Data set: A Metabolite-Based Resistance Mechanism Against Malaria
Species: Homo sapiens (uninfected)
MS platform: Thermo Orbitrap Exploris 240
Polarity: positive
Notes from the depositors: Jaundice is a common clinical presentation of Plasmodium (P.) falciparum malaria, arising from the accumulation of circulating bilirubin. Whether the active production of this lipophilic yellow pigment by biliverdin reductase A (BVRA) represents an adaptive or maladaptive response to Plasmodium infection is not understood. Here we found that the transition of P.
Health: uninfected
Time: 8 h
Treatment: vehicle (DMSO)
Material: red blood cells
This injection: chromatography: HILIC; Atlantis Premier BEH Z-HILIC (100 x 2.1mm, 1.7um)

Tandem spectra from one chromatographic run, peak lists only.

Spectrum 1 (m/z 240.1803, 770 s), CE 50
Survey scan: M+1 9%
60.3856  858
100.1435  853
128.8054  1000
174.6581  917
179.1611  854

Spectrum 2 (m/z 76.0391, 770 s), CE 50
54.6134  900
71.0537  1000

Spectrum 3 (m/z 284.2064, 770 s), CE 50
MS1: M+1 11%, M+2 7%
64.5089  862
76.1372  732
79.1531  770
83.4274  824
94.1138  1000
128.4624  758
128.5117  763

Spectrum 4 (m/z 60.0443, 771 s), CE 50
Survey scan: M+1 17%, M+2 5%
42.0338  19
43.0178  361
60.0443  1000

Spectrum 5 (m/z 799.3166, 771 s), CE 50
784.5691  1000

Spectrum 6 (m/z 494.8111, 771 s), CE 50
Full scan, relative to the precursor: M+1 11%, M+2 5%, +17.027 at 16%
99.0222  943
107.9048  752
238.7709  856
329.3224  1000

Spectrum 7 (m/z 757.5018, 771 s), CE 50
566.1522  514
752.0493  1000

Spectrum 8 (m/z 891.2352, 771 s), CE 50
572.5574  553
654.3629  756
767.4454  1000

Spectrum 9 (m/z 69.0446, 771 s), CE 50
57.3443  132
62.0392  130
69.0447  1000

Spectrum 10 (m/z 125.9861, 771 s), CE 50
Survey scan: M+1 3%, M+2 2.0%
84.9596  881
97.6558  729
108.0443  1000

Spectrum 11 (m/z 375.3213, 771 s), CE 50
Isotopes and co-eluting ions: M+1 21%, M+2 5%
64.5882  1000
65.2453  795
167.3722  866
298.2940  840

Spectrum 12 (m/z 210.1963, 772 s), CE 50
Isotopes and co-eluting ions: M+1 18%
51.9255  641
54.8929  699
134.0488  667
139.1227  1000

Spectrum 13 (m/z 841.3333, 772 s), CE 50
654.3593  967
767.4559  1000

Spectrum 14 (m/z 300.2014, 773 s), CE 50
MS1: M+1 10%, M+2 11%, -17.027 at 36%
52.6044  744
60.5465  717
61.2573  797
83.8467  685
104.2838  715
120.5800  691
146.9263  793
228.4182  1000
257.2354  807
296.7225  882

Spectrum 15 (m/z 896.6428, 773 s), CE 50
95.0613  180
95.0943  181
110.0711  1000
120.0812  328
141.1016  183
386.2098  161
526.8298  172

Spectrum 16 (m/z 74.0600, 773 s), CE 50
46.0651  1000
74.0601  49

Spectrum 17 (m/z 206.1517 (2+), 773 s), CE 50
58.0651  369
62.0406  334
69.1566  308
78.7443  280
186.8571  351
206.1518  1000
345.3040  343

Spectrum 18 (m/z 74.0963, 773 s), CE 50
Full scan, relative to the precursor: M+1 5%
46.0651  102
74.0964  1000

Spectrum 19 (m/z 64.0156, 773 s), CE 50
40.8935  793
47.1295  1000
52.5281  787

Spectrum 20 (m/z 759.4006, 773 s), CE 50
84.0807  649
84.2763  375
110.0715  1000
128.7019  410
678.5825  429

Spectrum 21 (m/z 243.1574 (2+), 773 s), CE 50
51.8277  668
84.0810  1000
109.7524  784
114.9571  632
199.1440  569
326.8525  666

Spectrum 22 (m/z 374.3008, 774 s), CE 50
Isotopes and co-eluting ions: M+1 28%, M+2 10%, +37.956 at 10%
70.4253  486
228.4210  1000
251.4259  572

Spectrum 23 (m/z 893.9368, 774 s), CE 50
94.9822  200
96.0270  173
110.0714  1000
355.8523  217

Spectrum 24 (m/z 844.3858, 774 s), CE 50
110.0715  1000
120.0810  224
129.1023  327
150.7571  209

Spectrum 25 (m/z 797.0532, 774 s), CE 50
403.7021  996
534.3590  1000

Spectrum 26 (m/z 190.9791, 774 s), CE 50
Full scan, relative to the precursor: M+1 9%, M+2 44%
44.2185  835
73.6064  729
75.3733  792
122.5333  1000
126.7563  857
131.5725  861

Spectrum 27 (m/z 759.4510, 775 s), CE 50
110.0717  949
405.1688  810
443.3150  1000
755.3166  862

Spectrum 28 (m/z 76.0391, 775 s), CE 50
53.4800  1000
58.0653  912
62.1431  775
64.7935  769
65.0271  780

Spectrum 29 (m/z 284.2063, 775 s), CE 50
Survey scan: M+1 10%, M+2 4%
63.1894  752
67.0519  773
71.6969  854
90.1441  760
91.4253  799
94.4764  817
95.3095  791
174.6882  1000
245.1482  909

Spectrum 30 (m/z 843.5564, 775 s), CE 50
453.9514  706
481.8058  902
482.1893  822
485.4075  711
496.2769  921
496.4648  849
513.4891  793
533.1140  733
580.3556  1000
612.2509  727
634.0234  819
636.7733  821
655.0531  912
698.6815  723
786.1884  800
814.8426  976

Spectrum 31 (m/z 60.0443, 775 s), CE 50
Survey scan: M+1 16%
42.0338  22
43.0178  375
60.0443  1000

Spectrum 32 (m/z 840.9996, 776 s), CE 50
538.2310  1000
701.7631  930

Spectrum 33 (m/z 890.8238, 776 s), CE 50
540.4249  472
767.4444  568
772.4487  458
890.8304  1000

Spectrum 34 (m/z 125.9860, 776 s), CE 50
57.0724  591
84.9595  787
108.0445  1000

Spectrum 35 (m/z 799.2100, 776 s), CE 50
628.2067  1000

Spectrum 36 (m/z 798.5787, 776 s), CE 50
84.0811  736
86.0968  635
110.0712  1000
152.9876  490
341.9920  525
344.2030  422

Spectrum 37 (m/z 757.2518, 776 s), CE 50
84.0810  490
86.0965  566
110.0714  1000
129.1029  427
196.0310  354
228.1299  313
245.8877  301
361.3501  348
445.4428  321

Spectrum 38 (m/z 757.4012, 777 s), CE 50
84.0809  743
86.0963  496
110.0714  1000
129.1023  363

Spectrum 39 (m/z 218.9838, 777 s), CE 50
56.6716  757
58.0909  756
85.0256  788
105.7835  834
130.1764  724
136.9307  1000
180.6699  823
187.2758  822
199.9740  899

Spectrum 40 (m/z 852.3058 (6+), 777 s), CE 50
1368.6765  827
3848.3086  1000

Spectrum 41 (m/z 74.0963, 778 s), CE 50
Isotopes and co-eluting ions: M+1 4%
46.0651  101
74.0964  1000

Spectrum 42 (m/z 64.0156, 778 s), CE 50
42.0622  763
44.6285  1000
55.0726  724

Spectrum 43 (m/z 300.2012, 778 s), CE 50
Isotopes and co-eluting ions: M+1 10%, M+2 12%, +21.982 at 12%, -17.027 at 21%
70.9480  865
142.6515  1000
218.7172  955

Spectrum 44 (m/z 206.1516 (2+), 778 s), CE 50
58.0652  464
60.5166  344
84.0811  471
106.4742  347
206.1523  1000
262.5281  339
301.1351  361

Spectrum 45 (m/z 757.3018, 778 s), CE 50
2421.9087  787
3636.2825  784
5757.3623  1000

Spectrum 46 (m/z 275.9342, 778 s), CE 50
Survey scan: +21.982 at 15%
65.0082  760
136.9312  1000
145.0254  773
272.3263  786

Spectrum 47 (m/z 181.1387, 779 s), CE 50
61.0589  405
74.0785  1000
76.0947  57
84.9306  57
121.0876  216
135.1149  106
164.1120  81
181.1385  311

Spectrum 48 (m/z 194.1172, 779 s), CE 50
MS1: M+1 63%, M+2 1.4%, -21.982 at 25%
54.0700  70
58.0651  300
107.0492  272
135.0440  1000
194.1177  606

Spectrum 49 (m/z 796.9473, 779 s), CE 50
507.5814  1000

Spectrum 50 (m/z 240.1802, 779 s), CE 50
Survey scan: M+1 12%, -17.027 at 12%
50.1644  1000
146.9468  985
237.8558  940

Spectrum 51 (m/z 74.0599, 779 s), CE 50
46.0651  1000
74.0600  52
